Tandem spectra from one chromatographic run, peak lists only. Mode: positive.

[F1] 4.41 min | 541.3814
# big peaks (> 30 %)
270.188 272.202
# mid-size peaks (5–30 %)
271.191 273.209

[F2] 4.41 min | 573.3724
# big peaks (> 30 %)
286.183 288.198 298.217
# mid-size peaks (5–30 %)
287.188 284.206 272.206 271.201 300.189 289.193 270.181 293.178 159.092 144.052 192.931 299.224 283.190 302.200 349.242

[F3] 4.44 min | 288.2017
# big peaks (> 30 %)
288.201
# mid-size peaks (5–30 %)
159.069 175.066 286.186 172.077 186.087 188.072 162.056
# small peaks (≤ 5 %)
176.068 147.068 146.063 270.186 158.061 160.073 184.076 173.083 189.080 198.097

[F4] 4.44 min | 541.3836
# big peaks (> 30 %)
272.204 270.187
# mid-size peaks (5–30 %)
273.207 271.191

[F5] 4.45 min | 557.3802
# big peaks (> 30 %)
272.203 288.198 270.186
# mid-size peaks (5–30 %)
284.202 273.206 271.190 286.188
# small peaks (≤ 5 %)
159.069 289.196

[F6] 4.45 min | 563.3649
# big peaks (> 30 %)
272.203 273.206 289.201
# mid-size peaks (5–30 %)
288.201 294.188 270.187 274.205 159.067 292.166 439.182 286.180 293.168 260.164 161.011 290.198
# small peaks (≤ 5 %)
295.200 160.074 296.187

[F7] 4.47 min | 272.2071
# big peaks (> 30 %)
272.205 159.070
# mid-size peaks (5–30 %)
172.078 270.188 184.078 160.074
# small peaks (≤ 5 %)
185.084 173.084 186.089 168.079

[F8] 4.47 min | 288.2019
# big peaks (> 30 %)
288.199
# mid-size peaks (5–30 %)
159.070 175.065 286.186 186.087 162.057
# small peaks (≤ 5 %)
188.072 172.078 160.073 147.069 176.069 158.062 144.046 146.063 173.084 270.189 189.079 200.101

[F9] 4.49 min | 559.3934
# big peaks (> 30 %)
288.200 272.203 270.188
# mid-size peaks (5–30 %)
273.209 271.194 289.197
# small peaks (≤ 5 %)
290.204 437.861 556.341 171.823

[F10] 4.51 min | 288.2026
# big peaks (> 30 %)
288.200
# mid-size peaks (5–30 %)
159.070 175.065 186.091 162.057 172.078
# small peaks (≤ 5 %)
188.073 286.185 160.073 158.061 176.070 146.061 173.082 147.069 270.186 144.047 187.093 214.124

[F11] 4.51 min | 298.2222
# big peaks (> 30 %)
298.221
# mid-size peaks (5–30 %)
159.070 172.078 173.082 296.203
# small peaks (≤ 5 %)
160.073 184.077 186.092 198.091 158.062 185.090 145.053 210.092 183.071 200.106 174.086 199.102 177.039

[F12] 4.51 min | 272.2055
# big peaks (> 30 %)
272.203 159.069
# mid-size peaks (5–30 %)
270.188 184.077 172.077 185.084 175.065 160.074
# small peaks (≤ 5 %)
173.082 198.093 130.071 158.056 168.081 169.088 188.073 201.079 174.083

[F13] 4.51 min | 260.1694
# big peaks (> 30 %)
260.167 175.065
# mid-size peaks (5–30 %)
258.151 186.055 188.071 147.068 176.066
# small peaks (≤ 5 %)
146.065 116.054 189.079 159.067 162.061 184.074 174.052 187.061 148.073 105.053 158.060

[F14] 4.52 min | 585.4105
# big peaks (> 30 %)
298.218 288.198
# mid-size peaks (5–30 %)
299.219 289.197 296.202
# small peaks (≤ 5 %)
300.208

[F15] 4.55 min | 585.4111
# big peaks (> 30 %)
298.219 288.198
# mid-size peaks (5–30 %)
299.222 296.204 289.200
# small peaks (≤ 5 %)
297.198 162.056 270.194

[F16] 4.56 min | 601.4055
# big peaks (> 30 %)
314.214 288.197
# mid-size peaks (5–30 %)
298.220 315.213 289.201 159.067
# small peaks (≤ 5 %)
296.329 312.202 284.175 364.194

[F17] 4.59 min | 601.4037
# big peaks (> 30 %)
314.216
# mid-size peaks (5–30 %)
315.220 288.199 312.206 286.181 298.218 296.220
# small peaks (≤ 5 %)
273.196 316.236 159.019 172.073 219.008 284.188 384.442 289.202 294.185 300.191

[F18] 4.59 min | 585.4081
# big peaks (> 30 %)
298.219
# mid-size peaks (5–30 %)
299.223 288.198 314.218 296.203 300.202 297.200
# small peaks (≤ 5 %)
381.025 172.079 333.205 211.221 336.202

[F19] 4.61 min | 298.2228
# big peaks (> 30 %)
298.221 159.069
# mid-size peaks (5–30 %)
172.078 173.083 296.203
# small peaks (≤ 5 %)
184.077 160.075 185.085 186.090 198.094 210.094 158.058 183.071 199.099 200.111 175.064 211.102

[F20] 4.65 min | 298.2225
# big peaks (> 30 %)
298.220
# mid-size peaks (5–30 %)
159.070 172.077 296.203 160.074 173.083
# small peaks (≤ 5 %)
198.093 184.078 186.092 210.095 185.083 211.099 212.110 183.070 158.061 196.079 199.098 145.053

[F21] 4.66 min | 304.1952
# big peaks (> 30 %)
302.216 175.067 159.068 172.082 301.242
# mid-size peaks (5–30 %)
304.197 186.092 202.091 174.066 189.072 203.096 284.207 219.046 188.065 200.106 147.062 146.056 160.074

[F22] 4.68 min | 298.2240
# big peaks (> 30 %)
298.221 172.079
# mid-size peaks (5–30 %)
159.071 173.084 160.075
# small peaks (≤ 5 %)
186.093 184.079 296.204 185.085 198.094 158.062 199.100 200.108

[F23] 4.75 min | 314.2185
# big peaks (> 30 %)
314.215 159.069
# mid-size peaks (5–30 %)
172.078 175.065 158.062 188.072 160.075 184.078 162.056 186.091 296.204 198.094 216.105 174.057
# small peaks (≤ 5 %)
176.071 146.061 212.109 202.088

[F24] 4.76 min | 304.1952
# big peaks (> 30 %)
302.215 175.064 304.193 159.069
# mid-size peaks (5–30 %)
176.070 188.070 301.241 172.079 173.080 186.094 162.052 202.081 160.070 187.097 201.053 200.103 174.060 193.027

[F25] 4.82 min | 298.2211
# big peaks (> 30 %)
298.219
# mid-size peaks (5–30 %)
159.070 184.077 172.077 185.084 186.088
# small peaks (≤ 5 %)
173.084 198.095 160.072 168.080 296.204 210.093 199.096 200.105 214.121 211.101 212.103 146.062

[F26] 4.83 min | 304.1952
# big peaks (> 30 %)
302.216 159.069 301.236 175.066
# mid-size peaks (5–30 %)
162.060 186.083 188.071 172.078 214.123 174.057 285.221 173.086 200.101 176.062 202.089 284.198 158.065 130.064

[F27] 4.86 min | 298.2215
# big peaks (> 30 %)
298.220 184.078
# mid-size peaks (5–30 %)
159.069 172.077 185.084 296.204 186.094 168.083 183.073
# small peaks (≤ 5 %)
210.092 173.086 198.093 196.077 160.072 199.100 158.064 212.105 211.101

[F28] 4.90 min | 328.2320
# big peaks (> 30 %)
326.246 172.080 328.234
# mid-size peaks (5–30 %)
159.070 325.237 160.073 158.058 173.081 189.070 202.092 174.052 175.063 188.068 186.091 162.056 169.076 239.128 198.095

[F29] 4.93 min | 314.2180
# big peaks (> 30 %)
314.216 175.065
# mid-size peaks (5–30 %)
188.073 159.070 312.233 146.063 172.078 176.069 174.057 160.074 147.067
# small peaks (≤ 5 %)
189.079 186.087 184.078 162.057 198.093 202.090 212.111

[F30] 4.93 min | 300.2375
# big peaks (> 30 %)
300.235 298.221
# mid-size peaks (5–30 %)
159.070 184.078 172.078 185.085 186.092
# small peaks (≤ 5 %)
160.074 198.093 173.083

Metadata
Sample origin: Pseudomonas aeruginosa
MS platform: microTOF LC
Study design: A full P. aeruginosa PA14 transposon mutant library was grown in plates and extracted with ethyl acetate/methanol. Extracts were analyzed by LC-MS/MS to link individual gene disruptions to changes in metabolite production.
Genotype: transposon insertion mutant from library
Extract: ethyl acetate/methanol
Strain: PA14
Study: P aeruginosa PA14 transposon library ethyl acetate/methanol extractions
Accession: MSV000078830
